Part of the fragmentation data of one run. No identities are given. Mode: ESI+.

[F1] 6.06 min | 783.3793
strong (>30%): 781.3967 783.3810
medium (5-30%): 133.0869 171.1152 173.1335 175.0974 177.1169 721.3632 722.3822 723.3686 779.3879 780.3973 781.4670 781.8460

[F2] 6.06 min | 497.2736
strong (>30%): 227.2012 497.2708
medium (5-30%): 155.0068 228.2044 279.1528 415.1880 430.7638 433.1927 437.2494 438.2225 438.2579 451.2068 494.3226 495.3186

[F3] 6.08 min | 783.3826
strong (>30%): 781.3956 783.3815
medium (5-30%): 89.0606 133.0859 145.1035 177.1125 663.3306 721.3801 722.3813 723.3538 724.3604 779.3851 780.5163 781.5126

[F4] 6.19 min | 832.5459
strong (>30%): 227.2010
medium (5-30%): 89.0594 133.0867 177.1132 228.2035 247.2063 832.5480
weak (<5%): 87.0432 117.0918 121.0640 131.0708 165.0910 291.2321 817.5437

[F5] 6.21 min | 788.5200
strong (>30%): 227.2010
medium (5-30%): 89.0595 133.0855 177.1122 228.2046 788.5212
weak (<5%): 247.2065 773.5255

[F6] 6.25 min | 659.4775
strong (>30%): 227.2012
medium (5-30%): 133.0861 228.2043 641.4470 659.4768
weak (<5%): 89.0596 177.1128 642.4505

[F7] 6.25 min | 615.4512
strong (>30%): 227.2011
medium (5-30%): 133.0858 228.2046 597.4218 615.4506
weak (<5%): 89.0596 177.1123 598.4250

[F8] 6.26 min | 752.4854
strong (>30%): 752.4858
medium (5-30%): 227.2016 228.2035 359.2952
weak (<5%): 89.0594 133.0869 229.2069 360.2945 551.3049 748.5401 749.5315

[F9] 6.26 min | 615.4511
strong (>30%): 227.2011
medium (5-30%): 133.0862 228.2045 597.4213 598.4252 615.4510
weak (<5%): 89.0594 177.1122

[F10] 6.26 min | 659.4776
strong (>30%): 227.2012
medium (5-30%): 89.0596 133.0859 228.2044 641.4483 659.4775
weak (<5%): 642.4520

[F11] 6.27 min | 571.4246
strong (>30%): 227.2012
medium (5-30%): 228.2045 553.3954 571.4249
weak (<5%): 89.0599 133.0860 554.3981

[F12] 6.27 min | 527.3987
strong (>30%): 227.2011
medium (5-30%): 228.2047 509.3693
weak (<5%): 89.0598 133.0860 510.3735 527.3987

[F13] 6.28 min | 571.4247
strong (>30%): 227.2010
medium (5-30%): 228.2042 553.3954 554.3979 571.4241
weak (<5%): 89.0595 133.0861 177.1122

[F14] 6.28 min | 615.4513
strong (>30%): 227.2011
medium (5-30%): 228.2043 597.4219 615.4509
weak (<5%): 89.0596 133.0860 598.4244

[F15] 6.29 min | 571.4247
strong (>30%): 227.2011
medium (5-30%): 228.2043 553.3953 554.3983 571.4247
weak (<5%): 89.0597 133.0860 177.1129

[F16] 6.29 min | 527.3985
strong (>30%): 227.2013
medium (5-30%): 228.2048 509.3688 527.3991
weak (<5%): 89.0595 133.0859 510.3729

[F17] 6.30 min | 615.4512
strong (>30%): 227.2013
medium (5-30%): 133.0862 228.2045 597.4211 615.4513
weak (<5%): 89.0597 598.4252

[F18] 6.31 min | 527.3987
strong (>30%): 227.2010
medium (5-30%): 228.2043 509.3686
weak (<5%): 89.0598 133.0860 510.3722 527.3984

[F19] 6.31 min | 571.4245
strong (>30%): 227.2010
medium (5-30%): 228.2042 553.3954 571.4236
weak (<5%): 89.0593 133.0861 177.1124 554.3982

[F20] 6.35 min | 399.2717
strong (>30%): 399.2725
medium (5-30%): 397.2712

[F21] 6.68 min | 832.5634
strong (>30%): 87.0430 227.2008 832.5607
medium (5-30%): 117.0887 133.0870 171.1387 177.1133 228.2034 273.2245 393.3182 589.3704 753.4316 777.4279 830.5292

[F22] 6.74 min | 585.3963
strong (>30%): 582.3374 585.3984
medium (5-30%): 89.0594 133.0868 227.2026 247.2128 265.1711 401.2707 402.2601 462.2832 522.3098 582.4072 583.3329
weak (<5%): 177.1132

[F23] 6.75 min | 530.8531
strong (>30%): 255.2316
medium (5-30%): 89.0580 133.0818 144.0774 177.1127 211.2056 256.2377 519.8662 529.3385 530.8597
weak (<5%): 210.1155 241.1763 276.1626 522.3442

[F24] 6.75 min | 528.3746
strong (>30%): 255.2312
medium (5-30%): 89.0622 95.0844 133.0877 143.1067 149.1340 211.2043 221.1415 256.2346 509.3999 519.8500 525.2899 526.3489 526.4344

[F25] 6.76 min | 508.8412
strong (>30%): 255.2326
medium (5-30%): 89.0607 133.0851 142.0278 177.1122 256.2366 257.2390 507.2847
weak (<5%): 81.0677 210.1217 211.2039 221.1359 500.3268 500.8304

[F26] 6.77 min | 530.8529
strong (>30%): 255.2323
medium (5-30%): 89.0598 133.0871 175.1418 256.2347 529.3420
weak (<5%): 113.0575 231.2100 235.1160 254.1434 441.2977 519.8688 520.3842 528.3613

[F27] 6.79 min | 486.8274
strong (>30%): 255.2317
medium (5-30%): 95.0837 133.0853 177.1163 256.2365
weak (<5%): 89.0610 121.0978 166.0921 211.2046 232.1282 257.2351 413.2878 478.3170 485.3150

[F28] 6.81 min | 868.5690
strong (>30%): 868.5698
medium (5-30%): 255.2321 256.2359 864.6249
weak (<5%): 89.0588 133.0871 257.2361 639.3591 865.6155 866.5769

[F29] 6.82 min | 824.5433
strong (>30%): 824.5432
medium (5-30%): 255.2318 256.2358
weak (<5%): 133.0872 257.2374 595.3318 820.5912 821.5858

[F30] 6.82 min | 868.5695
strong (>30%): 868.5693
medium (5-30%): 255.2323 256.2363 864.6115
weak (<5%): 89.0597 133.0870 177.1105 257.2386 639.3592 865.6165

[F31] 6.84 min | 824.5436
strong (>30%): 824.5450
medium (5-30%): 255.2317 256.2365 820.5934
weak (<5%): 257.2379 595.3328 821.5935

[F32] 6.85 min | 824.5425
strong (>30%): 824.5432
medium (5-30%): 255.2336 256.2364 820.5872
weak (<5%): 257.2394 595.3331 821.5922

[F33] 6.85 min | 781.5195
strong (>30%): 779.5142
medium (5-30%): 781.5184

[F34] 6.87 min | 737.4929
strong (>30%): 735.4869
medium (5-30%): 737.4925

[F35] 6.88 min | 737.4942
strong (>30%): 735.4866
medium (5-30%): 737.4934

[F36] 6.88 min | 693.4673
strong (>30%): 691.4606
medium (5-30%): 693.4669

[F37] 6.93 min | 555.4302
strong (>30%): 255.2325
medium (5-30%): 256.2360 537.4009 555.4290
weak (<5%): 89.0592 133.0862 538.4052

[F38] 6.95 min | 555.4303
strong (>30%): 255.2325
medium (5-30%): 256.2359 537.4005 538.4039 555.4290
weak (<5%): 89.0594 133.0858

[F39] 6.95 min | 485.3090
strong (>30%): 485.3084
medium (5-30%): 275.1103
weak (<5%): 89.0584 95.0897 117.0538 133.0946 217.1072 232.0892 255.2344 256.2356 283.1712 293.2549 427.3033 442.2819

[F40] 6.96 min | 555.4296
strong (>30%): 255.2325
medium (5-30%): 256.2360 537.4006 555.4299
weak (<5%): 89.0596 133.0858 257.2394 538.4042

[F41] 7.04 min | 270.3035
strong (>30%): 85.0993 97.1027 137.0669 140.1148 169.0353 192.1837 194.0590 200.1872 202.7925 211.2028 229.2192 245.9368 265.0931

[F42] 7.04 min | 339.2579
strong (>30%): 87.0426 151.1496 171.1394 312.7615 323.2366 337.2598
medium (5-30%): 123.1035 124.0876 197.0407 215.1298 319.2047 320.2296 322.2728 337.2088

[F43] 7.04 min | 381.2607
strong (>30%): 256.2368 257.2447
medium (5-30%): 87.0456 100.0740 123.1172 124.1171 131.0819 171.1420 191.1819 228.2049 247.1428 255.2273 291.2278 352.2638

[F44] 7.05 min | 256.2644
strong (>30%): 256.2650
medium (5-30%): 88.0789
weak (<5%): 83.0843 109.0965 125.0955 128.1094 144.1351 186.1534 187.9465 195.1244 215.1748 239.1513 246.1630

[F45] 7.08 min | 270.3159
strong (>30%): 270.3185
medium (5-30%): 85.1008 121.1037 131.0897 148.0231 171.1188 233.1841 239.0958
weak (<5%): 91.0549 113.1303 209.0370 253.2121

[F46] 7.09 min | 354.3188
strong (>30%): 331.3040 332.3058 354.3175
medium (5-30%): 77.0043 97.1037 127.1431 148.1142 171.1149 193.1247 207.1450 235.2451 293.1793 314.2889 338.3384

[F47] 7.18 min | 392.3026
strong (>30%): 227.1999
medium (5-30%): 85.1020 131.0873 185.0099 195.1217 228.2019 229.2109 233.0755 272.2555 280.1639 285.2755 313.1725 353.1775 377.3127

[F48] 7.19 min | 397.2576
strong (>30%): 397.2581
medium (5-30%): 147.1169 196.1152 253.1406
weak (<5%): 82.9442 107.0902 129.0247 131.0863 139.1512 165.0927 209.1159 228.1799 376.0023 395.2096

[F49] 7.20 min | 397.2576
strong (>30%): 397.2591
medium (5-30%): 97.1018 117.0371 132.9594 149.1312 177.0957 177.1618 227.2086 231.1716 253.1439 309.1018 335.9024 339.3521 363.1839

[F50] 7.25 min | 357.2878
strong (>30%): 107.0851 109.0993 111.0776 121.0980 135.1149 161.1329 175.1458 247.1661 273.1054 275.2099 314.3163 324.3295 332.3124 333.3160

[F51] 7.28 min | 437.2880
strong (>30%): 98.9855 377.2668 437.2930
medium (5-30%): 116.9963 117.0885 121.0992 122.0874 137.1307 228.1987 233.1966 239.1402 378.2673 379.2817 435.3058

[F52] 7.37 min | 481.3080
strong (>30%): 283.2630 481.3077
medium (5-30%): 89.0593 133.0839 177.1139 284.2684
weak (<5%): 87.0443 109.1030 125.1326 155.0983 175.0955 210.1148 239.2367 283.1913

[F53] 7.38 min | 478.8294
strong (>30%): 283.2640
medium (5-30%): 89.0583 133.0862 177.1102 239.2378 284.2686 470.8205
weak (<5%): 109.1024 137.1316 155.0997 188.1019 199.1230 470.3229 478.8315

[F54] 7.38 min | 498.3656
strong (>30%): 283.2632
medium (5-30%): 89.0589 284.2631 492.3270
weak (<5%): 85.0999 133.0869 177.1161 239.2347 276.1623 421.2484 441.2884 490.3534 495.3280 496.3298

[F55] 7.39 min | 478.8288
strong (>30%): 283.2633
medium (5-30%): 89.0612 133.0835 239.2385 284.2674
weak (<5%): 85.1024 87.0449 95.0883 98.9834 166.0914 177.1116 393.2057 470.3147

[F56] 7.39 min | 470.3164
strong (>30%): 283.2610
medium (5-30%): 89.0598 95.0805 137.1337 149.1343 239.2351 283.2196 284.2667 322.3155 467.2858 470.3105
weak (<5%): 237.1489 338.0197 457.2425

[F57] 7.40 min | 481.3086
strong (>30%): 283.2631 481.3079
medium (5-30%): 89.0592 133.0874 284.2674
weak (<5%): 124.0404 155.0976 171.1409 177.1078 199.1296 210.1164 221.1393 239.2380 479.3276

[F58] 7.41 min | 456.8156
strong (>30%): 283.2646 284.2668
medium (5-30%): 109.1005 133.0853 177.1213 239.2368 438.3810
weak (<5%): 81.0607 125.1281 161.0654 178.0992 237.2044 437.3852 441.2635

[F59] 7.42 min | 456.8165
strong (>30%): 283.2622
medium (5-30%): 89.0564 133.0852 177.1104 188.1073 196.0914 239.2367 284.2643 309.1949 454.4930
weak (<5%): 138.1399 253.1934 282.8690 415.2513

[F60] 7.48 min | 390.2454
strong (>30%): 390.2498
medium (5-30%): 89.0621 97.1001 152.0682 225.0641 249.7681 255.2273 283.2617 321.1233 373.3118 387.2027 388.2004 388.2597

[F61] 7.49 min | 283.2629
strong (>30%): 283.2665
medium (5-30%): 85.0507 126.1313
weak (<5%): 83.0839 85.0942 140.1114 175.1498 200.0988 242.2826

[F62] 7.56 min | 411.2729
strong (>30%): 411.2707
medium (5-30%): 156.9970 161.1332 250.1737 263.1056 364.3509 388.1906 409.2021 409.2651 409.2933
weak (<5%): 109.0994 252.1355

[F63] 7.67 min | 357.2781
strong (>30%): 357.2821
medium (5-30%): 97.0939 119.0852 121.1013 131.0735 133.0957 135.1231 149.1356 161.1297 167.1075 215.1827 229.1600 261.1855 355.3640

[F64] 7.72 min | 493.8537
strong (>30%): 283.2656
medium (5-30%): 89.0577 133.0841 134.1004 166.0909 199.1251 284.2685 310.2819 373.2139 477.4044 483.3822 485.3479 485.8386 491.3329

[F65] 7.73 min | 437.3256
strong (>30%): 437.3249
medium (5-30%): 98.9835
weak (<5%): 81.0712 83.0803 87.0461 111.0095 127.1428 169.1863 217.1912 233.1283 234.9879 235.2372 297.2844 305.1354

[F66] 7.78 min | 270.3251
strong (>30%): 99.1158 109.1037 149.0909 214.1521 228.2297 239.2028 249.1611 251.2289 268.2584

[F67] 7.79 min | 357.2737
strong (>30%): 357.2784
medium (5-30%): 109.0980 133.1018 147.1080 163.1484 173.1378 181.1246 211.1507 215.1847 247.1684 261.1892 275.2050 315.2908 341.3080

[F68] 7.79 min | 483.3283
strong (>30%): 481.3500 483.3277
weak (<5%): 137.1305 153.1271 159.1190 224.8262 227.1988 231.1720 283.2720 299.2769 314.2745 352.2011 388.4604 481.2980

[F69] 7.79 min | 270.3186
strong (>30%): 270.3163
medium (5-30%): 85.1015

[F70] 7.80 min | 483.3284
strong (>30%): 481.3505 483.3280
medium (5-30%): 89.0611
weak (<5%): 111.1173 203.1052 219.2064 229.1935 299.2843 304.2405 384.0406 480.3333 481.2938

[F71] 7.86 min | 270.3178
strong (>30%): 85.1031 87.0960 97.0514 113.1286 139.0727 142.0888 151.1473 189.0177 252.2002

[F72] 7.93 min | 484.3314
strong (>30%): 311.2949
medium (5-30%): 89.0602 123.1155 177.1143 227.1994 267.2622 268.2704 312.2979 481.3514 482.3668
weak (<5%): 83.0864 166.0856 253.2079 270.2951

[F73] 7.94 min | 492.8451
strong (>30%): 311.2960
medium (5-30%): 89.0598 95.0873 133.0874 166.0893 177.1114 227.2021 312.2966 485.3366
weak (<5%): 85.0982 99.0813 199.1698 267.2664 484.8330

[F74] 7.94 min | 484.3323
strong (>30%): 311.2961 312.2966
medium (5-30%): 89.0586 99.1089 133.0899 210.1109 267.2679 464.4170 481.3506
weak (<5%): 133.1049 246.0570 261.1401 385.0557 482.3583

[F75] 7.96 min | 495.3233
strong (>30%): 311.2963 495.3234
medium (5-30%): 89.0597 133.0851 312.2991
weak (<5%): 87.0452 95.0852 111.1152 177.1132 267.2654 313.3052 343.2528 484.3304 484.8291

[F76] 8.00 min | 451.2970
strong (>30%): 311.2940 451.2983
medium (5-30%): 89.0598 97.1030 133.0858 155.0867 182.1991 183.1751 228.0220 312.2942 414.2949 448.2838 448.7872 449.3016

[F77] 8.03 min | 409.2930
strong (>30%): 409.2883
medium (5-30%): 85.0647 89.0619 95.0896 133.0833 172.1408 177.1101 209.0197 251.1060 311.2987 363.8155
weak (<5%): 127.1125 327.1971

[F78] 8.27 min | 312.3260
strong (>30%): 312.3282
medium (5-30%): 271.2828
weak (<5%): 119.0828 122.0682 135.0815 138.0361 139.1147 151.1520 181.1157 223.1980 228.2380 253.1509 290.1557 310.3171

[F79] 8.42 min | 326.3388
strong (>30%): 284.2998 326.3428
medium (5-30%): 87.0469 97.0998 285.3064 286.3030 307.2090 321.9259 324.3237

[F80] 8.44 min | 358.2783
strong (>30%): 93.0682 133.0310 134.1099 135.1162 149.1371 175.1413 177.1331 177.1640 179.1812 189.1644 217.1588 224.1733 226.1768 247.1705

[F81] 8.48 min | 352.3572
strong (>30%): 352.3559
medium (5-30%): 83.0678 107.0755 139.1318 153.0917 173.1190 184.0750 230.1441 234.7431 264.2643 308.9011 310.2164 310.3384 316.2311

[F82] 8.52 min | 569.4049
strong (>30%): 569.4033
medium (5-30%): 119.0832 171.1367 173.1522 275.1056 282.2779 284.2946 300.2935 349.2589 550.5640 566.5413
weak (<5%): 101.0982 115.1130 567.3873

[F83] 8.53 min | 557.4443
strong (>30%): 557.4399
medium (5-30%): 555.3894
weak (<5%): 117.0526 117.0902 135.0691 175.1329 179.1454 183.2079 428.2742 429.3236 434.9707 447.2957 554.4398 555.4953

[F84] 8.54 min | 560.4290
strong (>30%): 557.4393 558.4437
medium (5-30%): 115.1123 117.0936 175.1351
weak (<5%): 86.0586 115.0751 135.1187 137.1384 174.1618 312.3048 339.3262 557.3339 557.7866

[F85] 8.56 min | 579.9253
strong (>30%): 115.0896 115.1154 117.0900 173.1498 214.1551 311.2999 559.4702 562.5605 579.9241
medium (5-30%): 115.0755 231.1965 278.2922 312.2945 477.3907

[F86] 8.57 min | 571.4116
strong (>30%): 569.4012
medium (5-30%): 81.0299 99.0804 115.1118 117.0903 173.1544 185.1379 214.1580 231.1952 233.1815 243.1760 557.4601 568.5676 571.4135

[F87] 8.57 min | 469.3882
strong (>30%): 467.3369 469.3827
medium (5-30%): 466.5017 466.5322 467.5125 467.5448
weak (<5%): 123.1016 126.0231 136.1224 267.1458 341.2855 462.8679 466.3018 467.2654

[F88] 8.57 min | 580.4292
strong (>30%): 95.0871 115.0847 115.1113 117.0908 173.1545 231.1994 243.1772 272.1962 311.2941 312.3015 403.3640 477.3934 559.4742 560.4732

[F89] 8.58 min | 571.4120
strong (>30%): 173.1528 185.1372 569.4052
medium (5-30%): 81.0299 86.0577 115.1116 116.1136 117.0905 214.1575 231.1972 243.1771 557.4719 568.4292 571.4103

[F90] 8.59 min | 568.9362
strong (>30%): 115.1123 173.1552 185.1358 214.1594
medium (5-30%): 81.0297 87.0473 117.0923 174.1565 233.1770 261.2148 282.2738 565.4302 566.5731 567.4203

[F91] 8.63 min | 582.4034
strong (>30%): 582.4055
medium (5-30%): 115.0817 115.1096 214.1552 243.1724 561.4882 562.4820 562.5532 563.5579 579.4337 579.4914 579.9361 580.4270 580.5474

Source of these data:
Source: Homo sapiens
Acquired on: maXis
Study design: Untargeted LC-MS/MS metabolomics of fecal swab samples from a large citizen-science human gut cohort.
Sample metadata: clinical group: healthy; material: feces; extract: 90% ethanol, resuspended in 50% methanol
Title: AmericanGut3K dataset
Accession: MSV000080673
